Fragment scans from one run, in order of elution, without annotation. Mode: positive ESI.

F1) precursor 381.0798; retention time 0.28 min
mz,intensity
112.0490,8
136.0615,8
136.9323,10
154.9413,9
196.9511,10
198.9874,7
203.0531,100
214.9617,14
232.9726,6
362.1446,6

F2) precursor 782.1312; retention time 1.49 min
mz,intensity
144.0811,100
145.0856,10
161.1066,23
538.6219,3
622.0262,23

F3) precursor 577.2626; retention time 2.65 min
mz,intensity
102.0534,3
445.2180,25
577.2606,100

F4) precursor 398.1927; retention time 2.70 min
mz,intensity
316.1691,16
317.1548,15
319.1679,10
334.1796,32
335.1809,9
352.1878,100
353.1871,26
354.1973,7
380.1786,8
398.1904,70

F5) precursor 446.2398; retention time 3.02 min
mz,intensity
102.0916,100
123.1179,36
124.1195,6
128.1087,12
145.0491,15
191.1161,6
269.0868,7
385.1076,7
430.2382,8
446.2393,60

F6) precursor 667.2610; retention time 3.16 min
mz,intensity
142.0862,43
148.0760,21
154.0532,10
164.0696,24
182.0815,35
301.1189,100
302.1211,13
319.1296,47
321.1404,11
329.1526,10

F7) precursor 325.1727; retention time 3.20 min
mz,intensity
123.0812,7
187.1375,7
233.1653,62
234.1688,17
261.1590,20
279.1696,100
280.1693,14
323.1486,10
323.2008,15
325.1764,30

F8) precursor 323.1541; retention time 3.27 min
mz,intensity
124.0761,16
131.0016,8
136.0773,25
137.0865,9
164.0706,100
165.0744,8
182.0845,9
204.1407,8
222.1498,12
323.1511,11

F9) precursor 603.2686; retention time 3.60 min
mz,intensity
227.0595,20
245.0700,34
246.0744,3
263.0813,54
264.0849,5
281.0908,5
415.1639,100
416.1687,22
417.1692,3
433.1745,5

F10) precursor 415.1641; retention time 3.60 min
mz,intensity
189.0425,4
209.0485,19
227.0595,51
228.0627,4
245.0703,100
246.0731,9
263.0804,74
264.0839,9
281.0905,4
415.1624,5

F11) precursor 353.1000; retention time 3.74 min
mz,intensity
225.0919,33
249.0918,26
267.1010,37
268.1037,31
295.0976,25
325.0759,23
326.0755,26
343.0854,40
344.0907,20
353.0988,100

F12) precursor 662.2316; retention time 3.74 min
mz,intensity
249.0916,10
267.1020,23
268.1050,4
277.0861,2
285.1126,3
295.0971,100
296.1000,19
297.1040,3
313.1078,11
314.1121,2

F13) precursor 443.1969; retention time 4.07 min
mz,intensity
136.0628,12
160.0986,20
188.1284,13
266.1757,12
284.1837,21
302.1972,30
315.1342,100
316.1373,34
426.2852,32
427.2848,12

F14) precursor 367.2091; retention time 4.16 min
mz,intensity
123.0404,4
123.0760,4
156.0784,4
225.1070,3
251.0842,3
293.1385,4
309.0755,6
365.1951,12
365.2551,6
367.2080,100

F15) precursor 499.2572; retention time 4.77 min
mz,intensity
231.0904,3
251.0958,6
269.1066,38
270.1107,5
287.1179,59
288.1209,9
305.1276,100
306.1310,14
323.1370,11
499.2562,18

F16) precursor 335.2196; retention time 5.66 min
mz,intensity
105.0727,6
137.0932,5
263.1259,5
277.1428,6
333.2031,6
335.2185,100

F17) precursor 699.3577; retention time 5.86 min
mz,intensity
123.0417,4
137.0577,3
195.1040,3
211.0954,3
311.1481,3
385.1774,3
437.1914,3
537.2963,7
538.2978,3
699.3563,100

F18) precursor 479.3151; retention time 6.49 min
mz,intensity
95.0865,6
109.1034,5
121.0999,4
176.9937,9
177.0924,4
181.0837,4
237.1081,10
308.2949,6
339.2875,5
479.3123,100

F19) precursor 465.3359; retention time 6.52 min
mz,intensity
123.0784,9
137.0595,10
145.0983,8
149.0971,8
177.0919,9
179.1075,8
237.1115,10
240.1364,8
277.1421,8
465.3315,100

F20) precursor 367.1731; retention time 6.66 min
mz,intensity
123.0815,9
165.0894,9
181.0823,8
209.0804,13
237.1078,18
347.2600,44
348.2628,11
365.1345,18
365.2307,11
365.2676,100

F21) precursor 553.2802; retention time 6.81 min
mz,intensity
179.0695,3
195.1005,3
237.1103,6
522.2646,3
523.2711,17
524.2735,7
525.2830,8
535.2748,3
551.2652,22
553.2811,100

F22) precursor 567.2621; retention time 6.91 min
mz,intensity
209.0789,2
251.1251,4
506.2329,3
509.2516,2
537.2500,3
543.2947,5
565.2463,100
565.3458,2
567.2606,30

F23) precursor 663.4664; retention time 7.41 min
mz,intensity
123.0406,3
124.0439,2
137.0584,3
181.0859,3
207.1007,2
237.1111,3
253.1031,3
299.1162,2
661.4382,2
663.4654,100

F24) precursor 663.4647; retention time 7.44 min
mz,intensity
123.0391,3
197.0799,5
237.1101,3
321.1242,3
323.1476,4
660.4044,2
660.4517,3
661.4197,4
661.4683,2
663.4644,100

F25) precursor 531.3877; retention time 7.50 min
mz,intensity
123.0437,10
123.0801,4
137.0598,3
175.1473,3
197.0737,4
289.1456,3
528.2642,2
529.2707,2
529.3867,6
531.3882,100

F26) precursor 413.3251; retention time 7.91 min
mz,intensity
109.1020,7
121.1018,7
123.0416,15
147.1166,7
165.0510,7
181.0835,7
193.0844,8
209.0770,8
223.0944,11
413.3239,100

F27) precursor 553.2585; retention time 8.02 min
mz,intensity
123.0439,5
179.0656,5
235.1304,5
237.1102,8
295.1523,5
419.1821,5
420.1920,5
551.2626,8
551.3604,5
553.2576,100

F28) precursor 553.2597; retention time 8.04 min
mz,intensity
123.0422,11
181.0825,8
193.0796,6
209.0779,6
237.1115,14
293.1352,8
295.1561,7
550.6302,7
551.2772,14
553.2576,100

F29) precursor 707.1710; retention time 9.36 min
mz,intensity
123.0420,4
137.0564,4
195.0979,4
197.0762,4
237.1114,5
253.1044,4
255.1198,4
351.1781,4
705.3726,8
707.1685,100

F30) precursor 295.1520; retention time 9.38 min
mz,intensity
123.0410,19
179.0682,75
180.0712,24
181.0818,10
195.0981,28
235.0940,29
235.1332,10
237.1102,100
238.1150,11
295.1518,23

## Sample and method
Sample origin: Rhinoceros unicornis
Mass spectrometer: maXis
Study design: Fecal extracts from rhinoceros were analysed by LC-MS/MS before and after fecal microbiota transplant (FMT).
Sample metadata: material: feces; method: maXis C18 UHPLC positive; extract: methanol
Title: SD Zoo - Rhino FMT - Maxis
Keywords: Rhino, fecal
MassIVE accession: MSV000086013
